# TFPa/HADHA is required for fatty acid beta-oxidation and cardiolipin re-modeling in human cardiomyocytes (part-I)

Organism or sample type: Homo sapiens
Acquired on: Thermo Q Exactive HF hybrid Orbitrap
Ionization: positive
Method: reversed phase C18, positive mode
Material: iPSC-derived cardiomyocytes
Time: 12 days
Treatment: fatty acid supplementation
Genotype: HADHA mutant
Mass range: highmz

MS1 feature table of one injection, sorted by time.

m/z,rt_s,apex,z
1435.0758,325,1.4e6,1
1911.9295,325,1.3e6,-
1491.0986,325,1.2e6,-
1912.4462,325,1.1e6,-
1630.1204,325,9.7e5,-
1559.1841,325,9.3e5,-
1916.9432,325,8.7e5,-
1955.4350,325,8.4e5,2
1520.7369,325,7.5e5,-
1529.1332,326,7.0e6,1
1570.1777,326,8.5e7,1
1580.1050,326,6.6e6,1
1502.1127,326,1.4e6,1
1944.4453,326,7.0e5,-
1957.4363,327,7.0e5,1
1546.1786,327,1.5e8,1
1541.0964,327,3.6e6,1
1547.2869,327,2.0e6,-
1547.3589,327,1.6e6,-
1546.4060,327,1.2e6,1
1968.4457,327,7.3e5,-
1596.1931,328,1.1e8,1
1620.1927,328,1.9e7,1
1602.1568,328,5.0e6,1
1560.1233,328,3.2e6,1
1568.1678,328,9.4e5,1
1968.9378,328,8.6e5,1
1532.0879,328,8.4e5,1
1576.1462,328,1.6e7,1
1646.2081,328,4.1e6,1
1597.3056,328,1.5e6,-
1596.4309,328,9.3e5,1
1606.1180,328,6.7e5,1
1572.1936,329,2.1e8,1
1622.2062,329,2.1e7,1
1536.1338,329,9.0e6,1
1594.1762,329,2.2e6,1
1626.1608,329,2.1e6,1
1519.2095,329,1.9e6,-
1572.4273,329,1.9e6,1
